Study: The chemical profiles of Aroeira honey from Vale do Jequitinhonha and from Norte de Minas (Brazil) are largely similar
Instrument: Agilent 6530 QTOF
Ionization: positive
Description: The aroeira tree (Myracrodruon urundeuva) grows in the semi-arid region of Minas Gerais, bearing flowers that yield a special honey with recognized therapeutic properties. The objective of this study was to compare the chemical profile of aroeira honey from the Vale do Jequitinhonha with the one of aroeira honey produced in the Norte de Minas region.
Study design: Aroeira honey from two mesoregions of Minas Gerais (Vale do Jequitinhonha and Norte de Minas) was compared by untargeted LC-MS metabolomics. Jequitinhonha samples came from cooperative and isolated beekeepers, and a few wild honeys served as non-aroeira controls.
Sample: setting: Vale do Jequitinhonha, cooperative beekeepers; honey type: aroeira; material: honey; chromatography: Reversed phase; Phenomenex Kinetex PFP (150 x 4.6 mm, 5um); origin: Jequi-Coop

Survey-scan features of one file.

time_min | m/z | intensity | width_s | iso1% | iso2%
11.78 | 221.029 | 1.9e3 | 4 | - | -
11.78 | 359.021 | 1.6e3 | 3 | - | -
11.78 | 402.087 | 1.5e3 | 4 | - | -
11.78 | 123.043 | 1.4e3 | 6 | - | -
11.78 | 307.111 | 1.3e3 | 20 | - | -
11.78 | 371.066 | 1.3e3 | 4 | - | -
11.78 | 361.217 | 1.2e3 | 7 | - | -
11.78 | 279.116 | 1.2e3 | 7 | - | -
11.78 | 221.113 | 1.2e3 | 11 | - | -
11.78 | 127.072 | 1.0e3 | 12 | - | -
11.78 | 228.061 | 1.0e3 | 3 | - | -
11.79 | 309.129 | 4.4e3 | 4 | - | -
11.79 | 495.096 | 3.9e3 | 4 | - | -
11.79 | 379.107 | 3.6e3 | 4 | 30 | -
11.79 | 262.238 | 3.2e3 | 4 | - | -
11.79 | 363.122 | 3.2e3 | 4 | 32 | -
11.79 | 175.023 | 3.1e3 | 4 | - | -
11.79 | 237.108 | 2.7e3 | 5 | - | -
11.79 | 217.052 | 2.3e3 | 4 | - | -
11.79 | 329.071 | 2.0e3 | 3 | - | -
11.79 | 368.094 | 1.8e3 | 4 | - | -
11.79 | 121.099 | 1.7e3 | 20 | - | -
11.79 | 362.100 | 1.6e3 | 4 | - | -
11.79 | 235.063 | 1.6e3 | 4 | - | -
11.79 | 218.047 | 1.5e3 | 3 | - | -
11.79 | 292.199 | 1.3e3 | 8 | - | -
11.79 | 355.173 | 1.3e3 | 15 | - | -
11.79 | 151.111 | 1.1e3 | 16 | - | -
11.79 | 386.111 | 9.9e2 | 4 | - | -
11.80 | 321.124 | 4.2e3 | 5 | 28 | -
11.80 | 305.067 | 1.6e3 | 5 | - | -
11.80 | 425.172 | 1.4e3 | 6 | - | -
11.80 | 149.095 | 1.3e3 | 15 | - | -
11.80 | 312.123 | 1.2e3 | 11 | - | -
11.80 | 299.059 | 1.2e3 | 6 | - | -
11.80 | 259.086 | 1.0e3 | 5 | - | -
11.80 | 165.054 | 9.9e2 | 39 | - | -
11.81 | 291.195 | 3.6e3 | 11 | - | -
11.81 | 289.101 | 3.3e3 | 4 | - | -
11.81 | 154.061 | 1.1e3 | 4 | - | -
11.81 | 179.141 | 1.1e3 | 13 | - | -
11.81 | 425.212 | 1.1e3 | 14 | - | -
11.81 | 313.175 | 1.0e3 | 6 | - | -
11.81 | 362.147 | 9.7e2 | 3 | - | -
11.82 | 246.206 | 3.3e3 | 4 | - | -
11.82 | 111.043 | 2.8e3 | 5 | - | -
11.82 | 153.128 | 2.4e3 | 5 | - | -
11.82 | 211.086 | 2.1e3 | 4 | - | -
11.82 | 253.102 | 1.5e3 | 3 | - | -
11.82 | 111.084 | 1.5e3 | 3 | - | -
11.82 | 271.111 | 1.3e3 | 7 | - | -
11.82 | 239.123 | 1.2e3 | 14 | - | -
11.82 | 195.099 | 1.2e3 | 7 | - | -
11.82 | 128.143 | 1.0e3 | 9 | - | -
11.82 | 415.161 | 1.0e3 | 4 | - | -
11.82 | 209.116 | 4.1e3 | 4 | - | -
11.82 | 181.122 | 2.8e3 | 4 | - | -
11.82 | 315.109 | 2.4e3 | 7 | - | -
11.82 | 163.114 | 2.3e3 | 5 | - | -
11.82 | 270.114 | 1.8e3 | 6 | - | -
11.82 | 382.150 | 1.8e3 | 20 | - | -
11.82 | 369.152 | 1.7e3 | 5 | - | -
11.82 | 336.107 | 1.3e3 | 16 | - | -
11.82 | 283.112 | 1.0e3 | 9 | - | -
11.83 | 333.155 | 3.9e3 | 11 | - | -
11.83 | 316.117 | 3.7e3 | 4 | - | -
11.83 | 243.156 | 2.2e3 | 10 | - | -
11.83 | 331.104 | 1.5e3 | 7 | - | -
11.83 | 261.042 | 1.1e3 | 12 | - | -
11.83 | 377.176 | 1.0e3 | 5 | - | -
11.83 | 287.149 | 1.0e3 | 9 | - | -
11.83 | 192.107 | 9.9e2 | 5 | - | -
11.84 | 108.080 | 4.3e3 | 51 | - | -
11.84 | 317.120 | 2.2e3 | 9 | - | -
11.84 | 299.093 | 1.7e3 | 6 | - | -
11.84 | 441.802 | 1.3e3 | 56 | - | -
11.84 | 136.021 | 1.3e3 | 7 | - | -
11.84 | 263.122 | 1.3e3 | 7 | - | -
11.84 | 151.075 | 1.2e3 | 10 | - | -
11.84 | 138.062 | 1.2e3 | 5 | - | -
11.84 | 454.201 | 1.1e3 | 4 | - | -
11.85 | 428.230 | 3.0e3 | 4 | - | -
11.85 | 413.178 | 1.2e3 | 4 | - | -
11.85 | 251.129 | 9.6e2 | 5 | - | -
11.86 | 121.063 | 3.5e3 | 6 | - | -
11.86 | 136.111 | 1.6e3 | 41 | - | -
11.86 | 264.102 | 1.5e3 | 6 | - | -
11.86 | 265.022 | 1.4e3 | 7 | - | -
11.86 | 576.322 | 1.1e3 | 4 | - | -
11.86 | 170.995 | 1.1e3 | 16 | - | -
11.86 | 243.028 | 1.1e3 | 4 | - | -
11.86 | 185.113 | 1.1e3 | 7 | - | -
11.86 | 111.079 | 1.1e3 | 3 | - | -
11.86 | 138.100 | 9.7e2 | 5 | - | -
11.86 | 139.072 | 9.6e2 | 5 | - | -
11.87 | 158.153 | 3.4e3 | 42 | - | -
11.87 | 303.145 | 1.6e3 | 31 | - | -
11.87 | 275.122 | 1.4e3 | 11 | - | -
11.87 | 162.110 | 1.4e3 | 7 | - | -
11.87 | 279.156 | 1.2e3 | 3 | - | -
11.87 | 257.106 | 1.2e3 | 4 | - | -
11.87 | 217.106 | 1.1e3 | 7 | - | -
11.87 | 249.041 | 1.1e3 | 8 | - | -
11.87 | 581.278 | 3.7e3 | 4 | 28 | -
11.87 | 253.141 | 3.3e3 | 6 | - | -
11.87 | 213.147 | 3.2e3 | 8 | - | -
11.87 | 405.104 | 1.9e3 | 4 | - | -
11.87 | 352.096 | 1.3e3 | 10 | - | -
11.87 | 421.075 | 1.2e3 | 4 | - | -
11.88 | 368.067 | 1.2e3 | 5 | - | -
11.88 | 943.990 | 1.1e3 | 35 | - | -
11.89 | 365.112 | 2.7e3 | 11 | 34 | -
11.89 | 102.127 | 2.3e3 | 75 | - | -
11.89 | 119.085 | 1.4e3 | 7 | - | -
11.89 | 143.062 | 1.4e3 | 7 | - | -
11.89 | 245.079 | 1.3e3 | 3 | - | -
11.89 | 239.128 | 1.1e3 | 5 | - | -
11.89 | 281.044 | 1.0e3 | 3 | - | -
11.90 | 228.101 | 1.4e3 | 5 | - | -
11.90 | 254.144 | 1.0e3 | 4 | - | -
11.91 | 337.119 | 2.3e3 | 6 | - | -
11.91 | 279.061 | 2.0e3 | 5 | - | -
11.91 | 158.062 | 1.6e3 | 4 | - | -
11.91 | 186.148 | 1.4e3 | 56 | - | -
11.91 | 111.089 | 1.4e3 | 14 | - | -
11.91 | 137.963 | 1.2e3 | 10 | - | -
11.91 | 127.071 | 1.1e3 | 3 | - | -
11.92 | 381.144 | 4.1e3 | 28 | - | -
11.92 | 445.796 | 3.0e3 | 91 | - | -
11.92 | 391.172 | 2.1e3 | 4 | 40 | -
11.92 | 449.791 | 1.9e3 | 26 | - | -
11.92 | 126.967 | 1.5e3 | 14 | - | -
11.92 | 223.095 | 1.5e3 | 7 | - | -
11.92 | 269.134 | 1.4e3 | 3 | - | -
11.92 | 281.174 | 1.2e3 | 13 | - | -
11.92 | 234.148 | 1.0e3 | 11 | - | -
11.92 | 457.187 | 1.0e3 | 8 | - | -
11.92 | 350.232 | 9.8e2 | 3 | - | -
11.93 | 525.260 | 3.4e3 | 4 | 34 | -
11.93 | 361.100 | 1.4e3 | 6 | - | -
11.93 | 201.017 | 1.3e3 | 8 | - | -
11.93 | 311.143 | 1.3e3 | 10 | - | -
11.93 | 135.082 | 1.2e3 | 4 | - | -
11.93 | 351.136 | 1.1e3 | 4 | - | -
11.93 | 294.128 | 1.1e3 | 6 | - | -
11.93 | 455.183 | 2.5e3 | 7 | 33 | -
11.93 | 120.080 | 1.8e3 | 18 | - | -
11.93 | 150.126 | 1.8e3 | 16 | - | -
11.93 | 331.110 | 1.5e3 | 6 | - | -
11.93 | 396.181 | 1.4e3 | 4 | - | -
11.93 | 247.130 | 1.2e3 | 6 | - | -
11.93 | 368.068 | 1.1e3 | 14 | - | -
11.93 | 391.280 | 1.0e3 | 4 | - | -
11.94 | 265.144 | 3.5e3 | 4 | - | -
11.94 | 249.109 | 2.9e3 | 4 | - | -
11.94 | 376.196 | 2.7e3 | 5 | - | -
11.94 | 239.089 | 1.4e3 | 5 | - | -
11.94 | 158.059 | 1.4e3 | 4 | - | -
11.94 | 363.167 | 9.8e2 | 9 | - | -
11.94 | 309.199 | 9.8e2 | 7 | - | -
11.95 | 133.049 | 1.1e3 | 16 | - | -
11.95 | 271.116 | 1.1e3 | 8 | - | -
11.95 | 193.157 | 1.1e3 | 8 | - | -
11.95 | 209.117 | 1.1e3 | 8 | - | -
11.95 | 367.128 | 1.0e3 | 5 | - | -
11.95 | 163.076 | 1.0e3 | 6 | - | -
11.95 | 443.801 | 9.8e2 | 8 | - | -
11.96 | 220.112 | 2.6e3 | 5 | - | -
11.96 | 130.064 | 1.6e3 | 6 | - | -
11.96 | 179.143 | 1.3e3 | 7 | - | -
11.96 | 133.085 | 1.3e3 | 5 | - | -
11.96 | 207.098 | 1.2e3 | 7 | - | -
11.96 | 150.090 | 1.0e3 | 5 | - | -
11.97 | 257.116 | 2.9e3 | 5 | - | -
11.97 | 240.942 | 2.6e3 | 43 | - | -
11.97 | 148.038 | 1.5e3 | 6 | - | -
11.97 | 367.098 | 1.3e3 | 6 | - | -
11.97 | 143.061 | 1.2e3 | 9 | - | -
11.97 | 251.162 | 1.1e3 | 5 | - | -
11.97 | 139.074 | 9.6e2 | 4 | - | -
11.98 | 121.028 | 2.8e3 | 27 | - | -
11.98 | 450.245 | 2.1e3 | 5 | - | -
11.98 | 176.985 | 2.0e3 | 4 | - | -
11.98 | 348.086 | 1.9e3 | 31 | - | -
11.98 | 397.139 | 1.7e3 | 5 | - | -
11.98 | 273.167 | 1.6e3 | 14 | - | -
11.98 | 261.130 | 1.5e3 | 7 | - | -
11.98 | 334.149 | 1.3e3 | 4 | - | -
11.98 | 313.175 | 1.3e3 | 9 | - | -
11.98 | 241.086 | 1.2e3 | 6 | - | -
11.98 | 477.823 | 1.2e3 | 16 | - | -
11.98 | 277.179 | 1.0e3 | 9 | - | -
11.98 | 335.138 | 4.0e3 | 6 | - | -
11.98 | 313.125 | 2.5e3 | 8 | - | -
11.98 | 281.045 | 1.3e3 | 4 | - | -
11.98 | 207.029 | 1.3e3 | 16 | - | -
11.98 | 336.145 | 1.1e3 | 4 | - | -
11.98 | 351.135 | 1.1e3 | 3 | - | -
11.98 | 153.090 | 1.1e3 | 17 | - | -
11.98 | 149.092 | 1.0e3 | 5 | - | -
11.99 | 100.956 | 2.3e3 | 31 | - | -
11.99 | 428.160 | 1.7e3 | 4 | - | -
11.99 | 200.106 | 1.7e3 | 6 | - | -
11.99 | 381.085 | 1.0e3 | 10 | - | -
12.00 | 353.242 | 2.5e3 | 4 | - | -
12.00 | 144.103 | 1.3e3 | 4 | - | -
12.00 | 320.089 | 1.2e3 | 4 | - | -
12.00 | 209.046 | 1.1e3 | 4 | - | -
12.00 | 132.101 | 1.1e3 | 16 | - | -
12.00 | 446.798 | 9.6e2 | 14 | - | -
12.01 | 405.244 | 2.9e3 | 12 | - | -
12.01 | 118.085 | 2.7e3 | 31 | - | -
12.01 | 198.147 | 1.9e3 | 5 | - | -
12.01 | 223.131 | 1.9e3 | 5 | - | -
12.01 | 287.146 | 1.5e3 | 5 | - | -
12.01 | 221.116 | 1.3e3 | 20 | - | -
12.01 | 363.111 | 1.3e3 | 14 | - | -
12.01 | 417.202 | 9.9e2 | 9 | - | -
12.01 | 238.139 | 9.8e2 | 5 | - | -
12.01 | 289.127 | 9.7e2 | 10 | - | -
12.02 | 367.165 | 4.3e3 | 6 | - | -
12.02 | 405.248 | 2.4e3 | 10 | - | -
12.02 | 369.062 | 2.2e3 | 29 | - | -
12.02 | 201.123 | 1.6e3 | 21 | - | -
12.02 | 245.077 | 1.5e3 | 5 | - | -
12.02 | 129.100 | 1.4e3 | 5 | - | -
12.02 | 217.103 | 1.3e3 | 10 | - | -
12.02 | 339.130 | 1.2e3 | 3 | - | -
12.02 | 421.208 | 1.2e3 | 5 | - | -
12.02 | 439.079 | 1.2e3 | 4 | - | -
12.02 | 361.095 | 1.1e3 | 3 | - | -
12.02 | 414.268 | 1.0e3 | 5 | - | -
12.03 | 315.155 | 2.0e3 | 4 | - | -
12.03 | 175.084 | 2.0e3 | 5 | - | -
12.03 | 223.128 | 1.7e3 | 5 | - | -
12.03 | 158.189 | 1.6e3 | 6 | - | -
12.03 | 109.076 | 1.5e3 | 6 | - | -
12.03 | 259.038 | 1.3e3 | 4 | - | -
12.03 | 355.167 | 1.3e3 | 4 | - | -
12.03 | 625.304 | 1.3e3 | 3 | - | -
12.03 | 379.200 | 1.1e3 | 3 | - | -
12.03 | 127.074 | 1.0e3 | 10 | - | -
12.03 | 159.082 | 1.7e3 | 17 | - | -
12.03 | 325.162 | 1.1e3 | 7 | - | -
12.05 | 151.032 | 2.0e3 | 5 | - | -
12.07 | 111.010 | 2.3e3 | 5 | - | -
12.07 | 103.076 | 1.6e3 | 5 | - | -
12.07 | 391.287 | 1.5e3 | 8 | - | -
12.07 | 227.127 | 1.5e3 | 4 | - | -
12.07 | 137.131 | 1.3e3 | 7 | - | -
12.09 | 171.103 | 2.7e3 | 5 | - | -
12.09 | 167.107 | 9.9e2 | 5 | - | -
12.09 | 239.089 | 9.6e2 | 6 | - | -
12.10 | 143.959 | 4.3e3 | 6 | - | -
12.10 | 182.961 | 2.5e3 | 5 | - | -
12.10 | 145.955 | 2.4e3 | 4 | - | -
12.10 | 151.036 | 2.4e3 | 6 | - | -
12.10 | 184.986 | 2.3e3 | 6 | - | -
12.10 | 299.091 | 2.3e3 | 6 | - | -
12.10 | 101.965 | 2.2e3 | 5 | - | -
12.10 | 112.006 | 2.2e3 | 6 | - | -
12.10 | 205.085 | 2.0e3 | 5 | - | -
12.10 | 158.998 | 1.8e3 | 5 | - | -
12.10 | 141.091 | 1.6e3 | 4 | - | -
12.10 | 127.039 | 1.6e3 | 8 | - | -
12.10 | 155.106 | 1.4e3 | 3 | - | -
12.10 | 150.112 | 1.3e3 | 4 | - | -
12.10 | 225.109 | 1.3e3 | 7 | - | -
12.10 | 158.003 | 1.3e3 | 5 | - | -
12.10 | 195.101 | 1.3e3 | 7 | - | -
12.10 | 114.066 | 1.2e3 | 7 | - | -
12.10 | 223.093 | 1.1e3 | 3 | - | -
12.10 | 233.076 | 9.9e2 | 2 | - | -
12.11 | 113.964 | 3.2e3 | 4 | - | -
12.11 | 329.170 | 1.5e3 | 3 | - | -
12.11 | 455.176 | 9.8e2 | 3 | - | -
12.12 | 245.165 | 3.1e3 | 4 | - | -
12.12 | 285.113 | 2.7e3 | 5 | - | -
12.12 | 115.958 | 2.2e3 | 3 | - | -
12.12 | 160.076 | 2.1e3 | 9 | - | -
12.12 | 133.926 | 1.7e3 | 12 | - | -
12.12 | 223.133 | 1.5e3 | 3 | - | -
12.12 | 125.095 | 1.4e3 | 4 | - | -
12.12 | 209.080 | 1.1e3 | 5 | - | -
12.13 | 330.125 | 2.4e3 | 4 | - | -
12.13 | 246.168 | 1.1e3 | 4 | - | -
12.14 | 128.987 | 3.0e3 | 5 | - | -
